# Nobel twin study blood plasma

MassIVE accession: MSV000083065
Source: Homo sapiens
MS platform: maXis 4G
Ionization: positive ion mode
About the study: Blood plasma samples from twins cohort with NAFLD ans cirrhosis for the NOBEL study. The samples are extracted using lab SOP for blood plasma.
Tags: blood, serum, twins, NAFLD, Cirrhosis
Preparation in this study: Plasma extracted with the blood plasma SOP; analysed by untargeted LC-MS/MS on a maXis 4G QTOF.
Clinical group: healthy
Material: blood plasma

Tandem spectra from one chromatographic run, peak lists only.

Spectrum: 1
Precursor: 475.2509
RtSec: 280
mzs: [101.0584, 128.0605, 145.1031, 161.0682, 180.1424, 185.0558, 189.0934, 199.0755, 201.0584, 206.1484, 225.0412, 245.7944, 252.1571, 255.2024, 277.0833, 285.1261, 302.1769, 303.1708, 311.0313, 313.2521, 327.1489, 361.7004, 413.1173, 415.1413, 415.9406, 450.1232, 467.0649, 475.2521]
intensities: [2, 2, 3, 2, 4, 2, 4, 3, 3, 2, 2, 3, 2, 2, 2, 2, 11, 4, 2, 3, 2, 2, 3, 2, 2, 2, 2, 100]

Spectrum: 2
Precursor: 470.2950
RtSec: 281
mzs: [97.1001, 119.0839, 123.0131, 132.1033, 133.0837, 142.9374, 144.0670, 163.0664, 176.9871, 205.1187, 215.1287, 220.8642, 237.0918, 259.1563, 292.1823, 292.9908, 293.1538, 302.1283, 307.1260, 313.1299, 349.1416, 371.1832, 390.4706, 417.2424, 435.2551, 437.2690, 453.2710, 470.2939]
intensities: [7, 8, 8, 7, 8, 8, 7, 8, 7, 8, 100, 8, 8, 10, 13, 8, 9, 8, 10, 7, 7, 9, 10, 7, 27, 10, 27, 24]

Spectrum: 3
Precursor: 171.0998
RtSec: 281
mzs: [102.9493, 106.0713, 110.9778, 128.9854, 131.0811, 143.9975, 144.9883, 149.9418, 153.1260, 159.0782, 171.0992]
intensities: [7, 7, 11, 8, 11, 7, 8, 11, 5, 7, 100]

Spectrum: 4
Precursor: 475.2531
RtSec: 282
mzs: [86.0966, 138.0544, 147.1074, 159.0751, 175.0759, 177.1257, 201.1612, 202.0635, 204.1458, 210.0934, 211.9967, 218.1356, 248.0954, 259.0963, 268.2131, 269.0999, 283.1674, 291.1566, 299.1920, 301.2507, 302.1771, 303.1752, 308.1269, 349.0074, 381.2718, 452.2115, 473.2508, 475.2536]
intensities: [9, 8, 8, 8, 8, 9, 9, 8, 8, 9, 8, 11, 10, 9, 10, 9, 9, 10, 8, 10, 44, 25, 8, 11, 8, 9, 12, 100]

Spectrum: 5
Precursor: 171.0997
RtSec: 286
mzs: [95.0872, 109.0997, 110.0209, 111.0810, 118.0813, 119.0061, 119.0212, 125.0969, 128.0305, 140.0394, 144.0445, 144.9573, 146.9603, 147.0480, 153.1452, 156.1790, 156.1988, 171.0999]
intensities: [6, 7, 7, 6, 25, 8, 10, 4, 8, 9, 11, 3, 7, 5, 10, 10, 9, 100]

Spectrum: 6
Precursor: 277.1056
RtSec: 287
mzs: [87.0453, 132.0932, 146.0558, 147.1146, 149.0210, 159.0818, 161.0104, 163.1427, 177.0955, 177.1672, 178.0630, 186.9923, 190.0820, 192.1034, 194.9620, 210.9650, 212.1076, 216.1833, 223.0626, 226.1287, 233.1378, 234.0848, 235.0345, 245.0438, 257.2213, 258.1068, 259.0885, 277.1069]
intensities: [12, 11, 12, 15, 12, 9, 8, 10, 14, 7, 8, 11, 25, 13, 15, 9, 13, 15, 11, 10, 14, 12, 9, 8, 14, 14, 9, 100]

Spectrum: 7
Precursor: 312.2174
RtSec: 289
mzs: [83.0119, 85.0295, 119.0460, 167.0697, 179.0707, 193.0389, 193.0828, 194.0937, 202.1086, 204.0620, 206.0646, 221.0905, 224.0959, 232.1198, 253.1064, 255.1096, 255.1653, 259.0734, 261.1498, 262.1018, 268.1799, 270.1597, 279.1694, 281.0834, 295.0992, 295.1236, 310.2037, 312.2209]
intensities: [6, 38, 10, 7, 10, 9, 16, 9, 11, 6, 6, 20, 7, 9, 7, 9, 15, 6, 8, 7, 9, 8, 8, 7, 7, 13, 20, 100]

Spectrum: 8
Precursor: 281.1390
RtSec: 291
mzs: [91.0562, 115.0402, 116.0387, 142.0721, 147.0461, 147.1161, 151.1272, 165.0557, 167.0715, 173.0473, 179.0718, 186.0411, 189.0910, 202.1116, 203.1082, 207.0999, 208.1076, 213.0918, 221.1168, 223.1541, 231.1022, 239.1204, 243.1718, 249.1037, 258.9698, 263.1342, 273.1161, 281.1404]
intensities: [14, 53, 11, 12, 26, 12, 12, 13, 12, 12, 100, 18, 52, 17, 48, 88, 27, 16, 49, 11, 29, 14, 12, 24, 12, 22, 14, 61]

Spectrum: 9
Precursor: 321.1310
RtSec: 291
mzs: [83.0206, 110.1084, 131.0490, 133.0658, 137.0985, 143.0983, 147.0566, 167.1152, 175.0713, 179.1018, 191.1116, 196.0645, 208.0929, 208.8337, 209.1089, 215.0829, 230.9855, 231.0263, 265.0867, 271.0422, 279.1004, 284.1284, 287.1330, 304.1687, 304.2563, 319.1409, 319.2240, 321.1301]
intensities: [3, 5, 4, 4, 4, 4, 4, 5, 3, 4, 4, 5, 4, 3, 7, 3, 3, 6, 5, 5, 4, 4, 4, 3, 6, 6, 6, 100]

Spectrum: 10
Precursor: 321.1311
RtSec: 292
mzs: [109.0601, 109.1007, 120.0514, 159.1169, 161.0939, 168.9904, 173.0555, 174.0454, 182.1641, 184.0707, 189.1264, 191.0220, 207.0858, 225.0322, 227.8746, 231.0297, 259.1774, 263.0349, 271.0411, 274.2171, 281.0678, 287.1771, 294.1729, 297.0666, 301.1415, 303.1566, 319.1965, 321.1315]
intensities: [6, 6, 5, 8, 5, 7, 5, 6, 6, 7, 5, 5, 5, 5, 6, 5, 8, 6, 6, 6, 8, 7, 5, 6, 6, 8, 6, 100]

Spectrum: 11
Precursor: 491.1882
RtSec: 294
mzs: [112.0755, 137.0609, 141.0686, 168.0602, 169.0655, 170.0678, 186.0698, 191.1045, 197.0572, 201.0914, 213.0780, 229.0851, 243.0558, 275.0477, 277.2192, 287.1977, 299.2408, 314.1760, 315.1770, 316.1826, 317.2053, 333.1212, 345.0676, 393.1348, 404.2609, 479.1762, 488.2992, 491.1921]
intensities: [7, 7, 12, 9, 28, 8, 9, 7, 9, 13, 6, 53, 6, 6, 7, 6, 6, 100, 22, 15, 16, 6, 8, 6, 6, 8, 10, 60]

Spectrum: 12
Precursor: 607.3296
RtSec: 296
mzs: [125.0002, 164.0699, 184.0702, 194.1195, 210.7745, 212.0091, 223.0986, 258.9739, 299.1349, 332.0722, 357.1812, 358.1785, 359.1546, 360.1594, 381.1916, 432.2910, 436.0159, 447.2071, 450.8848, 486.2455, 504.2854, 523.2715, 569.1910, 569.2288, 575.5319, 604.2813, 605.3368, 607.3320]
intensities: [3, 7, 25, 6, 4, 3, 3, 4, 8, 3, 20, 7, 4, 3, 3, 4, 4, 3, 3, 5, 4, 4, 5, 4, 4, 4, 19, 100]

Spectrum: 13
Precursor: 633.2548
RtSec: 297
mzs: [145.0965, 146.0916, 147.1182, 161.1319, 168.0721, 184.0724, 185.1324, 225.1051, 241.1319, 255.2111, 261.1238, 309.1245, 345.1454, 346.1416, 347.1220, 347.2820, 383.3013, 384.2967, 401.3087, 402.3100, 403.2914, 419.3124, 420.3234, 430.2948, 437.3290, 600.2621, 616.2222, 633.2615]
intensities: [12, 13, 19, 13, 10, 30, 13, 12, 10, 11, 12, 11, 82, 12, 13, 11, 12, 11, 100, 28, 10, 36, 19, 13, 14, 17, 12, 15]

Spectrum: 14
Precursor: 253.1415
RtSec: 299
mzs: [91.0533, 93.0358, 108.9582, 113.0620, 117.0710, 123.0424, 123.0784, 131.0291, 153.9457, 167.0147, 167.0826, 168.9839, 179.1532, 180.0451, 194.8579, 223.0957, 227.0550, 227.1102, 231.0112, 233.1570, 253.1396]
intensities: [11, 10, 9, 5, 8, 8, 7, 7, 4, 8, 9, 6, 7, 2, 5, 6, 4, 7, 4, 4, 100]

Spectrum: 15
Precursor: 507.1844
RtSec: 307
mzs: [113.9616, 119.0881, 136.9256, 154.9324, 172.9460, 185.1363, 213.9681, 254.1985, 255.1421, 285.1816, 295.2263, 305.0992, 313.1771, 329.1738, 331.1906, 332.1848, 333.1867, 341.2174, 343.1354, 414.3021, 425.1317, 427.1292, 443.1411, 444.1476, 461.1536, 466.1626, 484.1655, 505.2051]
intensities: [22, 24, 46, 32, 22, 17, 17, 22, 36, 28, 18, 21, 25, 63, 35, 45, 16, 19, 34, 19, 54, 17, 91, 26, 26, 25, 18, 100]

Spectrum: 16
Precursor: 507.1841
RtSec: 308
mzs: [113.9591, 136.9202, 140.0723, 213.9724, 229.9431, 232.9882, 234.9476, 270.2085, 309.1569, 327.1586, 329.1717, 330.1749, 331.1901, 332.1827, 343.1375, 344.1298, 345.1804, 363.1870, 403.7781, 425.1343, 443.0493, 443.1423, 444.1438, 459.1126, 461.1557, 466.1556, 485.1620, 505.2019]
intensities: [15, 19, 10, 11, 17, 12, 13, 12, 13, 21, 40, 12, 15, 14, 17, 12, 11, 12, 15, 37, 11, 100, 19, 10, 14, 22, 15, 70]

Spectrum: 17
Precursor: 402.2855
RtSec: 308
mzs: [81.0724, 86.0569, 97.0666, 101.0610, 133.1030, 137.1335, 155.1432, 163.1482, 177.1644, 197.1110, 198.1485, 223.0980, 257.0800, 266.1006, 269.1313, 270.1944, 285.0900, 286.0992, 287.2153, 322.1396, 324.1476, 324.1878, 329.2155, 329.7863, 331.1822, 369.2132, 383.0944, 402.2849]
intensities: [7, 5, 5, 4, 5, 9, 6, 8, 6, 5, 5, 6, 6, 6, 5, 5, 5, 5, 6, 7, 8, 5, 5, 5, 5, 6, 5, 100]

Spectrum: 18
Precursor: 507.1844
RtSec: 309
mzs: [135.1149, 136.9199, 172.9371, 195.9569, 213.9677, 214.9635, 234.9551, 244.0999, 253.1946, 269.0727, 309.1506, 320.0441, 327.1639, 329.1732, 330.1740, 343.1298, 363.1819, 401.1111, 407.1167, 434.3613, 443.1427, 444.1433, 445.1281, 462.1157, 464.1205, 466.1739, 505.1452, 505.2042]
intensities: [8, 12, 8, 11, 17, 15, 15, 9, 11, 8, 14, 8, 10, 21, 9, 17, 17, 8, 9, 11, 100, 14, 8, 8, 9, 9, 9, 52]

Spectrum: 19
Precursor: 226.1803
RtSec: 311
mzs: [81.0777, 84.9605, 95.0691, 107.0836, 110.0973, 114.0919, 122.0305, 125.9874, 133.0975, 135.0117, 143.9446, 143.9986, 144.0453, 148.1219, 162.0015, 163.1483, 164.1165, 166.0753, 167.1383, 180.1739, 185.0201, 190.1570, 192.1396, 203.0297, 207.0560, 207.1363, 208.1678, 226.1830]
intensities: [9, 10, 6, 15, 10, 10, 9, 15, 6, 10, 8, 9, 8, 11, 4, 6, 7, 11, 7, 10, 6, 8, 8, 15, 10, 7, 13, 100]

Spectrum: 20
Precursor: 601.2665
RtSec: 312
mzs: [104.1060, 148.0769, 184.0746, 185.0714, 197.1140, 210.0555, 224.9662, 226.9541, 256.0017, 258.9797, 267.1227, 271.2067, 299.1395, 300.1432, 303.1336, 318.9098, 355.3044, 396.1785, 404.2571, 418.1411, 423.2872, 529.1768, 555.2596, 562.2582, 564.3232, 583.2324, 598.3268, 599.2474]
intensities: [17, 14, 100, 25, 16, 15, 19, 16, 18, 16, 43, 30, 70, 18, 40, 15, 16, 25, 19, 15, 19, 16, 15, 15, 24, 23, 26, 27]

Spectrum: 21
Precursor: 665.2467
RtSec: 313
mzs: [80.0543, 136.0749, 144.1025, 146.0591, 147.0857, 160.0755, 161.1084, 172.0738, 184.0749, 188.0714, 189.0724, 213.1052, 225.1039, 233.0908, 242.0974, 243.1126, 253.0965, 291.1002, 297.0883, 315.1037, 315.1344, 316.0955, 316.1382, 333.1080, 334.1083, 426.2527, 443.1504, 510.2504]
intensities: [9, 13, 8, 9, 10, 10, 10, 12, 15, 76, 17, 10, 9, 25, 10, 15, 11, 11, 14, 49, 100, 13, 10, 58, 24, 9, 32, 9]

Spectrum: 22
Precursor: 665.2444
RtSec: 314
mzs: [148.0755, 162.0554, 186.0903, 187.0862, 188.0703, 189.0940, 205.0973, 227.0805, 229.0968, 232.0879, 233.0909, 234.0946, 241.0987, 244.0967, 253.1022, 269.0922, 291.1022, 299.1313, 315.0985, 315.1357, 316.0956, 316.1397, 333.1067, 334.1146, 443.1374, 461.1369, 461.1689, 529.2078]
intensities: [9, 17, 8, 16, 39, 9, 24, 10, 8, 10, 37, 7, 10, 7, 8, 13, 12, 8, 54, 100, 10, 23, 92, 28, 10, 8, 7, 15]

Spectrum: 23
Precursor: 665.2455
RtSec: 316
mzs: [101.0271, 181.0880, 183.0618, 184.0836, 186.0851, 188.0725, 189.0742, 197.0848, 205.0982, 228.9678, 231.0734, 233.0906, 235.0614, 237.1277, 241.0999, 269.0962, 315.1024, 315.1345, 316.1389, 333.1107, 334.1310, 409.1512, 415.3255, 424.6945, 425.1357, 429.2184, 443.1541, 444.1655]
intensities: [17, 55, 24, 18, 18, 25, 20, 22, 91, 17, 33, 61, 21, 17, 20, 20, 88, 100, 20, 82, 29, 18, 19, 18, 18, 21, 22, 19]

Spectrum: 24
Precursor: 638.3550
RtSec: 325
mzs: [85.0249, 89.0453, 120.0821, 147.1136, 183.1021, 184.0744, 190.0172, 209.1256, 238.1335, 247.2403, 248.1563, 254.1630, 257.0867, 259.0132, 260.1823, 359.0671, 443.3037, 447.2399, 449.2950, 460.2966, 461.3245, 462.3246, 463.3193, 525.2601, 595.2948, 605.2325, 631.0692, 638.3605]
intensities: [14, 5, 4, 7, 5, 4, 4, 4, 4, 4, 4, 4, 4, 4, 4, 7, 7, 4, 4, 4, 37, 28, 8, 4, 4, 5, 4, 100]

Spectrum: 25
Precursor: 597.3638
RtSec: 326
mzs: [86.0996, 104.1058, 124.9977, 138.0539, 184.0745, 185.0842, 185.1335, 197.1367, 227.1849, 242.1940, 323.2590, 356.2625, 367.2964, 376.4604, 385.3059, 400.2647, 400.3028, 482.7249, 539.2252, 558.3168, 561.3436, 562.3434, 563.3511, 564.3069, 564.3425, 582.3201, 583.3319, 594.3391]
intensities: [6, 32, 8, 8, 100, 6, 6, 6, 8, 7, 7, 9, 6, 6, 28, 7, 6, 6, 7, 8, 29, 8, 9, 18, 8, 8, 6, 8]

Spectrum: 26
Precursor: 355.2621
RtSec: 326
mzs: [93.0719, 95.0843, 99.0421, 105.0674, 109.1001, 129.0696, 142.0774, 145.1004, 170.1078, 193.1428, 195.0569, 195.1367, 197.0928, 199.1478, 201.1663, 202.1085, 209.0901, 213.1630, 239.1835, 299.1758, 304.0524, 321.1475, 330.1322, 334.0531, 338.1683, 339.1355, 353.2299, 355.2608]
intensities: [18, 27, 14, 16, 17, 14, 17, 32, 16, 17, 17, 14, 14, 20, 14, 14, 17, 24, 22, 14, 15, 15, 28, 15, 14, 16, 31, 100]

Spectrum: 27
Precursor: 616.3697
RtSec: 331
mzs: [85.0275, 123.0122, 145.9958, 167.9378, 184.0721, 194.9187, 206.9748, 227.9290, 229.9194, 245.9312, 246.9116, 267.9390, 292.9212, 300.1469, 309.9500, 316.9418, 331.9637, 349.9674, 351.9658, 385.3098, 393.9731, 422.3326, 440.3357, 444.2811, 540.0065, 558.0137, 582.2387, 616.3724]
intensities: [8, 6, 6, 8, 9, 6, 6, 12, 11, 6, 8, 6, 7, 7, 11, 8, 10, 7, 7, 13, 13, 11, 28, 7, 24, 7, 12, 100]

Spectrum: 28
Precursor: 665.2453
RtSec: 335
mzs: [172.0748, 187.0868, 188.0687, 190.0866, 205.1000, 233.0881, 238.1039, 241.0982, 253.0991, 255.1110, 269.0915, 297.0867, 315.1004, 315.1339, 316.1401, 333.1092, 443.1350, 452.2511, 461.1605, 467.2137, 483.2026, 488.2692, 506.2767, 511.2024, 529.2083, 530.2138, 629.2285, 631.2441]
intensities: [17, 23, 35, 19, 23, 31, 14, 16, 15, 19, 17, 20, 49, 72, 13, 59, 37, 17, 22, 19, 15, 55, 26, 49, 100, 46, 28, 14]

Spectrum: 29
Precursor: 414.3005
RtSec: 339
mzs: [107.0885, 121.0997, 131.0856, 139.0775, 155.1050, 161.1306, 173.1293, 177.1316, 178.0546, 195.1461, 201.1734, 215.1778, 229.1120, 229.1712, 229.1883, 230.1224, 237.0583, 262.9685, 281.1273, 282.1017, 289.2507, 292.1859, 331.1535, 334.1492, 339.2614, 367.1151, 396.2934, 414.3033]
intensities: [16, 16, 18, 12, 14, 12, 19, 17, 12, 12, 13, 12, 17, 15, 12, 11, 13, 13, 13, 12, 12, 14, 13, 12, 21, 13, 12, 100]

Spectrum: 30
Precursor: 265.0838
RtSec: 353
mzs: [152.0628, 165.0708, 166.0736, 167.0862, 168.0914]
intensities: [7, 14, 4, 100, 11]

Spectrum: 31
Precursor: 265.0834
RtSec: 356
mzs: [101.0568, 101.9364, 115.0524, 133.1009, 143.0385, 147.0795, 151.1156, 153.1682, 157.9622, 161.1032, 163.1516, 165.0687, 167.0858, 168.0877, 177.1234, 185.0133, 189.0797, 190.0890, 205.0822, 207.1028, 209.1266, 218.1995, 224.1245, 231.1366, 237.0423, 242.1352, 243.9807, 249.1140]
intensities: [6, 5, 5, 5, 7, 4, 5, 5, 5, 11, 5, 24, 100, 27, 6, 4, 8, 6, 5, 20, 6, 7, 11, 5, 5, 7, 8, 10]

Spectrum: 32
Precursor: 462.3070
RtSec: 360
mzs: [83.0882, 97.1044, 111.1123, 123.0845, 123.1164, 129.0904, 149.1261, 156.1711, 165.1660, 171.1894, 184.1703, 189.1639, 207.1733, 212.1988, 215.1069, 220.2192, 226.2540, 229.1149, 268.2636, 269.2672, 270.2657, 286.2765, 287.2932, 295.1897, 443.2072, 446.2720, 447.2516, 462.3125]
intensities: [4, 4, 4, 6, 4, 4, 3, 6, 4, 4, 4, 9, 4, 9, 6, 3, 18, 4, 79, 20, 4, 100, 13, 4, 5, 5, 7, 5]

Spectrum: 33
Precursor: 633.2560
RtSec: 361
mzs: [162.0895, 177.1120, 207.1126, 211.0866, 225.0740, 225.0991, 226.0877, 228.0906, 239.1170, 241.0955, 241.1248, 243.1064, 245.1244, 255.1116, 256.1177, 271.1443, 283.1078, 287.1471, 299.1384, 300.1414, 301.1209, 302.1235, 315.1383, 317.1168, 383.1661, 429.1627, 443.1446, 633.2576]
intensities: [6, 11, 8, 6, 6, 6, 11, 6, 7, 6, 6, 7, 8, 37, 9, 7, 23, 9, 100, 15, 38, 10, 15, 10, 8, 7, 9, 93]

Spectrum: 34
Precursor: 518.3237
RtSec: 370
mzs: [85.0636, 86.0955, 104.1089, 105.1112, 121.1000, 125.0005, 130.0644, 133.0986, 147.1178, 149.0962, 184.0742, 184.1075, 185.0737, 185.1174, 186.0738, 197.1340, 201.1613, 225.8176, 288.1480, 291.0929, 323.2591, 344.9329, 359.2695, 427.1945, 500.3272, 502.3257, 516.3138, 518.3284]
intensities: [4, 12, 34, 6, 3, 7, 4, 4, 3, 5, 88, 3, 13, 3, 4, 3, 3, 5, 5, 3, 3, 4, 6, 4, 6, 5, 3, 100]

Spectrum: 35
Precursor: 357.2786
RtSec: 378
mzs: [77.0015, 81.0688, 84.0846, 95.0855, 105.0678, 119.0827, 121.1010, 131.0867, 132.0973, 133.1013, 134.1030, 153.0601, 153.1011, 156.0965, 161.0960, 177.1270, 189.1186, 207.0577, 211.1473, 229.1915, 240.1499, 243.2125, 244.2142, 261.1844, 323.2026, 340.2710, 355.2708, 357.2824]
intensities: [18, 17, 19, 45, 18, 17, 29, 27, 21, 22, 27, 26, 16, 18, 16, 16, 18, 16, 18, 16, 23, 16, 21, 24, 18, 24, 25, 100]

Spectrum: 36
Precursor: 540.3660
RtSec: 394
mzs: [101.9737, 104.1073, 105.1109, 124.9995, 153.0200, 176.1032, 183.9772, 184.0739, 185.0795, 215.1745, 227.0944, 258.1091, 259.1123, 267.1605, 277.9528, 325.1371, 334.1101, 339.2844, 383.2583, 397.1424, 459.3297, 479.0435, 516.5103, 520.3373, 522.3652, 538.3346, 538.3679, 540.3631]
intensities: [2, 16, 3, 9, 2, 3, 3, 100, 6, 2, 2, 4, 2, 3, 3, 2, 3, 2, 2, 3, 3, 2, 2, 10, 3, 3, 2, 76]

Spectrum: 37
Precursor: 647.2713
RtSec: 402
mzs: [83.0859, 84.0434, 121.0914, 137.0594, 143.0598, 143.0869, 157.0660, 164.0938, 165.0736, 194.9318, 215.0630, 215.0886, 227.0910, 253.1060, 255.1066, 257.1032, 279.3244, 282.1343, 283.1109, 286.1276, 299.1431, 301.1176, 333.2150, 412.3329, 441.1693, 493.1463, 575.6867, 647.2736]
intensities: [17, 20, 14, 18, 18, 18, 14, 20, 20, 14, 16, 15, 27, 17, 20, 14, 15, 17, 15, 18, 100, 16, 17, 23, 18, 16, 16, 75]

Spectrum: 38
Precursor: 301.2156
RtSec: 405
mzs: [81.0715, 83.0846, 93.0679, 94.0747, 105.0695, 117.0708, 121.0719, 128.0615, 129.0690, 135.0784, 137.1006, 144.0948, 157.0979, 161.0990, 163.1498, 167.0560, 171.1189, 185.0976, 212.9530, 213.1321, 213.1637, 231.1367, 239.1821, 245.1326, 265.1757, 272.1437, 281.2662, 301.2136]
intensities: [23, 13, 16, 14, 18, 40, 27, 17, 20, 16, 15, 22, 19, 23, 13, 13, 21, 31, 17, 37, 23, 14, 16, 17, 24, 18, 17, 100]

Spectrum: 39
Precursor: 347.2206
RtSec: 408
mzs: [81.0703, 137.0738, 143.0693, 149.0992, 159.0730, 165.0905, 172.0411, 173.0933, 175.1514, 177.0893, 183.1211, 189.1565, 191.1099, 202.1266, 203.1074, 205.1188, 219.1314, 229.1143, 231.0746, 231.1353, 239.2052, 265.1922, 301.2110, 311.2023, 319.1714, 329.2263, 330.2075, 347.2171]
intensities: [23, 15, 13, 16, 20, 56, 19, 19, 16, 12, 12, 12, 17, 14, 100, 42, 22, 12, 11, 14, 13, 13, 13, 15, 17, 34, 15, 44]

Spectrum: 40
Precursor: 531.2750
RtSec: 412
mzs: [111.0438, 117.0692, 118.0866, 119.0858, 120.0890, 133.0651, 135.0822, 235.1487, 243.1043, 263.1253, 264.1357, 397.2046, 531.2767]
intensities: [4, 2, 4, 100, 12, 16, 6, 2, 3, 7, 3, 4, 7]

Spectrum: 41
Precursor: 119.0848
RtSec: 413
mzs: [91.0536, 93.0681, 95.9730, 119.0864]
intensities: [9, 10, 4, 100]

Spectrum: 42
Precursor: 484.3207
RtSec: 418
mzs: [127.0323, 129.0464, 184.0702, 185.1001, 186.1026, 230.0998, 243.2158, 272.2284, 297.1307, 335.2496, 336.2620, 347.0901, 353.2626, 363.2284, 381.2587, 382.2646, 383.2678, 397.2523, 429.2527, 440.3312, 441.3302, 442.3360, 446.3096, 458.1784, 461.7944, 464.2989, 481.2228, 484.3222]
intensities: [19, 5, 8, 20, 16, 4, 4, 3, 4, 14, 9, 4, 4, 10, 22, 8, 5, 6, 3, 100, 16, 6, 4, 4, 4, 4, 6, 61]

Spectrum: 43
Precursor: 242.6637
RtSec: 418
mzs: [83.0855, 114.0455, 123.1161, 127.0316, 128.0588, 129.0108, 131.0089, 142.8644, 145.0931, 151.1493, 153.0034, 155.0659, 159.9673, 163.1491, 171.0139, 172.0277, 178.1680, 180.1765, 183.1400, 186.1105, 197.0340, 209.1128, 223.1249, 230.0962, 239.0841, 241.0715]
intensities: [11, 17, 13, 100, 13, 8, 10, 12, 5, 10, 9, 9, 18, 7, 10, 12, 8, 12, 14, 12, 11, 15, 21, 23, 11, 9]

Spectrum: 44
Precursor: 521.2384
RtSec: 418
mzs: [83.0868, 124.9985, 182.1248, 184.0725, 186.0769, 219.0092, 229.1554, 231.1366, 243.1363, 257.1619, 264.2693, 265.2672, 281.1981, 285.0755, 299.1986, 325.2531, 327.1912, 328.2018, 345.2091, 346.2413, 377.1160, 429.6669, 435.6791, 436.2039, 502.3177, 503.2308, 503.7775, 504.2383]
intensities: [13, 45, 12, 32, 14, 12, 12, 13, 12, 13, 15, 13, 13, 13, 57, 14, 25, 14, 100, 12, 17, 16, 14, 18, 12, 16, 16, 20]

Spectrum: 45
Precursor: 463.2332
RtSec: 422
mzs: [86.0946, 104.1075, 124.9997, 133.1010, 166.0619, 168.1144, 184.0739, 191.1095, 285.2444, 287.2013, 357.2829, 358.2885, 395.2228, 411.2115, 429.2939, 431.2497, 449.2548, 450.2870]
intensities: [3, 24, 15, 3, 4, 3, 100, 4, 4, 5, 7, 2, 3, 2, 8, 3, 5, 3]

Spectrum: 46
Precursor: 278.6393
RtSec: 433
mzs: [79.0528, 81.0707, 83.0880, 84.0900, 86.0921, 104.1079, 109.1003, 111.1185, 116.9832, 118.9204, 124.9998, 133.0638, 149.0123, 157.0443, 166.0645, 166.0929, 180.1802, 180.9609, 184.0732, 186.0768, 190.1051, 226.0124, 229.0761, 233.1596, 240.1018, 261.1870, 263.1987, 270.1382]
intensities: [90, 89, 37, 32, 34, 25, 70, 39, 34, 26, 37, 100, 24, 24, 28, 27, 29, 55, 70, 27, 39, 34, 27, 32, 77, 37, 29, 53]

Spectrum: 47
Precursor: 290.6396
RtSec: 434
mzs: [86.0983, 91.0536, 97.0993, 104.1073, 112.9924, 119.0537, 124.9952, 131.0016, 131.0873, 133.1025, 136.9317, 162.9475, 167.0453, 173.1257, 178.0507, 180.9555, 181.0239, 184.0751, 184.9510, 185.0821, 210.9682, 216.9780, 236.9850, 240.0949, 264.0320, 273.2228, 279.9327, 282.1368]
intensities: [26, 22, 13, 84, 26, 11, 12, 16, 12, 13, 34, 36, 14, 11, 15, 42, 20, 100, 12, 18, 20, 13, 11, 21, 14, 14, 14, 17]

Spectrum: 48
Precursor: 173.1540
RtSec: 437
mzs: [80.9886, 84.9626, 85.0995, 87.0420, 89.0608, 95.0841, 97.0679, 97.0989, 103.0753, 117.0773, 117.0911, 127.0788, 138.0542, 150.0165, 153.1315, 173.1555]
intensities: [10, 9, 8, 9, 21, 7, 9, 12, 13, 8, 11, 9, 13, 8, 12, 100]

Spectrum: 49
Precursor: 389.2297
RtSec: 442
mzs: [80.9482, 84.0781, 95.0491, 98.1090, 107.0450, 128.0558, 131.0535, 133.1013, 135.1157, 165.0919, 167.0906, 184.0716, 202.1061, 209.1478, 223.0886, 244.1194, 253.1593, 275.1856, 283.2343, 284.2288, 324.2148, 327.2429, 354.2892, 355.1826, 371.2489, 387.2036, 387.2784, 389.2292]
intensities: [3, 3, 3, 5, 4, 3, 4, 5, 6, 4, 5, 4, 3, 3, 3, 4, 3, 5, 3, 4, 5, 3, 4, 4, 4, 7, 8, 100]

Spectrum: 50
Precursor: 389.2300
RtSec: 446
mzs: [121.1050, 137.1354, 147.0716, 162.9369, 165.1224, 175.0836, 176.0121, 183.1173, 184.0746, 193.1159, 207.1202, 214.1648, 219.1060, 220.1025, 221.0764, 249.1143, 261.1846, 304.9708, 323.1996, 327.1218, 338.0853, 371.2700, 375.1862, 386.3116, 387.1979, 387.3374, 387.3668, 389.2299]
intensities: [5, 2, 3, 2, 2, 2, 2, 2, 4, 4, 2, 2, 3, 2, 2, 2, 2, 2, 2, 6, 2, 2, 2, 2, 6, 3, 3, 100]

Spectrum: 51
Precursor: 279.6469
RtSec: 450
mzs: [81.0688, 86.0966, 104.1056, 110.9780, 112.9919, 118.9208, 124.9988, 131.0017, 136.9311, 148.0392, 153.0244, 162.9448, 166.0615, 172.9513, 180.9559, 181.0251, 182.0799, 184.0747, 185.0798, 192.9563, 198.9668, 210.9642, 220.2148, 240.1003, 241.1038, 248.1134, 259.1181, 271.1393]
intensities: [8, 32, 19, 9, 19, 24, 59, 21, 24, 6, 6, 19, 18, 7, 11, 21, 7, 98, 13, 20, 14, 7, 7, 100, 20, 8, 8, 11]
